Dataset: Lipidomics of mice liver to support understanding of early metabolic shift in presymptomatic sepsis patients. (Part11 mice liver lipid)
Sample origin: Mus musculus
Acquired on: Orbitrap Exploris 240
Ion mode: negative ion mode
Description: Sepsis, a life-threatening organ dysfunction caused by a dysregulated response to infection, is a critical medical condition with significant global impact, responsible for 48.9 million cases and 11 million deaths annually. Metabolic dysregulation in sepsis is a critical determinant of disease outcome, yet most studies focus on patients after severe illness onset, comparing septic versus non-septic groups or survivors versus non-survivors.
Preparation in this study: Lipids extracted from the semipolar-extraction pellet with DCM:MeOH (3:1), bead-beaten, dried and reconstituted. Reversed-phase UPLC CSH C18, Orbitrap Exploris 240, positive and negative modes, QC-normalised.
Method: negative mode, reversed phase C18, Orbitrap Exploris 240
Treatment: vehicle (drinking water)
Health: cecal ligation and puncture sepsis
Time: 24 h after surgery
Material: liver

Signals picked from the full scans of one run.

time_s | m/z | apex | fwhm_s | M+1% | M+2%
143 | 229.874 | 8.6e4 | 31 | - | -
143 | 279.233 | 7.2e4 | 3 | - | -
143 | 242.898 | 6.7e4 | 7 | - | -
143 | 219.892 | 6.7e4 | 4 | - | -
143 | 221.889 | 6.7e4 | 3 | - | -
143 | 365.884 | 6.6e4 | 4 | - | -
144 | 671.099 | 1.1e5 | 3 | - | -
144 | 672.099 | 8.8e4 | 3 | 49 | -
144 | 595.095 | 1.4e5 | 4 | - | -
144 | 787.066 | 9.5e4 | 4 | 69 | 44
145 | 651.103 | 3.4e5 | 5 | 51 | 36
145 | 631.986 | 1.6e5 | 3 | 39 | 96
145 | 642.015 | 1.5e5 | 3 | 41 | 52
145 | 670.029 | 1.3e5 | 3 | 68 | 75
145 | 661.997 | 7.6e4 | 3 | - | -
145 | 261.892 | 7.4e4 | 35 | - | -
145 | 659.999 | 6.8e4 | 3 | 43 | -
145 | 680.057 | 6.4e4 | 3 | - | -
146 | 494.325 | 1.1e5 | 4 | 26 | -
151 | 419.180 | 1.4e5 | 4 | 29 | -
152 | 205.840 | 1.9e5 | 40 | - | -
155 | 607.059 | 1.3e5 | 3 | 37 | 26
157 | 255.822 | 1.1e5 | 44 | - | -
159 | 221.842 | 2.7e5 | 31 | - | -
159 | 207.837 | 2.1e5 | 39 | - | -
159 | 215.868 | 1.3e5 | 42 | - | -
160 | 204.974 | 1.6e5 | 31 | - | -
161 | 465.304 | 3.8e5 | 5 | 29 | 4
161 | 570.155 | 6.5e4 | 3 | 32 | -
161 | 568.158 | 6.8e4 | 5 | - | -
165 | 313.054 | 6.6e4 | 40 | - | -
167 | 651.103 | 1.6e5 | 5 | 48 | 31
167 | 419.180 | 1.4e5 | 4 | 30 | -
167 | 596.393 | 9.6e4 | 6 | 35 | -
168 | 257.819 | 1.0e5 | 40 | - | -
168 | 209.834 | 7.7e4 | 38 | - | -
169 | 306.937 | 6.8e4 | 42 | - | -
169 | 299.002 | 3.1e5 | 42 | - | -
169 | 254.957 | 1.3e5 | 39 | - | -
173 | 881.083 | 1.1e5 | 5 | 85 | -
174 | 203.087 | 4.0e5 | 5 | - | -
174 | 767.052 | 3.6e5 | 3 | 44 | 29
174 | 732.023 | 3.3e5 | 3 | 65 | -
174 | 742.050 | 2.4e5 | 3 | - | -
174 | 249.978 | 2.0e5 | 4 | - | -
174 | 804.058 | 1.9e5 | 5 | - | -
174 | 743.052 | 1.8e5 | 3 | - | -
174 | 227.495 | 1.4e5 | 4 | - | -
174 | 793.001 | 1.2e5 | 4 | - | -
174 | 812.034 | 1.2e5 | 4 | - | -
174 | 780.034 | 1.2e5 | 5 | - | -
174 | 322.887 | 1.1e5 | 69 | - | -
174 | 365.883 | 1.0e5 | 6 | - | -
174 | 289.938 | 9.0e4 | 13 | - | -
174 | 239.903 | 7.3e4 | 4 | - | -
174 | 768.791 | 6.9e4 | 7 | - | -
175 | 793.109 | 4.0e5 | 6 | 71 | 43
175 | 794.032 | 4.0e5 | 5 | 71 | 78
175 | 387.097 | 3.8e5 | 4 | 28 | -
175 | 769.128 | 3.7e5 | 6 | - | -
175 | 770.130 | 3.4e5 | 5 | 53 | 27
175 | 741.135 | 2.7e5 | 5 | 51 | 40
175 | 681.155 | 2.6e5 | 3 | - | -
175 | 781.035 | 2.1e5 | 3 | 49 | 66
175 | 240.059 | 2.0e5 | 5 | - | -
175 | 768.132 | 1.3e5 | 5 | - | -
175 | 709.078 | 1.3e5 | 4 | - | -
175 | 635.150 | 1.0e5 | 4 | - | -
175 | 715.094 | 9.3e4 | 5 | - | -
175 | 764.133 | 8.1e4 | 5 | - | -
175 | 224.028 | 6.8e4 | 5 | - | -
175 | 738.102 | 4.0e5 | 5 | 42 | 48
175 | 697.127 | 3.5e5 | 5 | 66 | -
175 | 203.074 | 1.7e5 | 5 | - | -
175 | 739.174 | 1.2e5 | 6 | - | -
175 | 755.039 | 9.2e4 | 5 | - | -
175 | 508.816 | 7.7e4 | 6 | - | -
175 | 706.821 | 6.8e4 | 19 | - | -
176 | 201.071 | 2.2e5 | 5 | - | -
176 | 508.341 | 1.1e5 | 4 | - | -
176 | 390.874 | 8.8e4 | 12 | - | -
176 | 741.012 | 8.2e4 | 5 | - | -
177 | 796.107 | 7.5e4 | 6 | - | -
177 | 306.937 | 6.9e4 | 5 | - | -
179 | 711.070 | 7.0e4 | 5 | - | -
179 | 935.356 | 6.7e4 | 6 | - | -
180 | 445.275 | 2.1e5 | 4 | 24 | -
180 | 518.143 | 1.5e5 | 4 | 28 | 96
180 | 523.252 | 8.6e4 | 3 | - | -
180 | 505.172 | 8.3e4 | 4 | - | -
181 | 355.158 | 3.3e5 | 4 | - | -
181 | 492.194 | 2.7e5 | 3 | 28 | 31
181 | 235.926 | 2.3e5 | 3 | - | -
181 | 595.101 | 2.3e5 | 4 | 61 | 37
181 | 249.978 | 2.2e5 | 3 | - | -
181 | 356.166 | 1.6e5 | 4 | - | -
181 | 215.868 | 1.5e5 | 3 | - | -
181 | 502.223 | 1.4e5 | 3 | 30 | -
181 | 426.103 | 1.4e5 | 5 | 15 | 50
181 | 225.897 | 1.2e5 | 3 | - | -
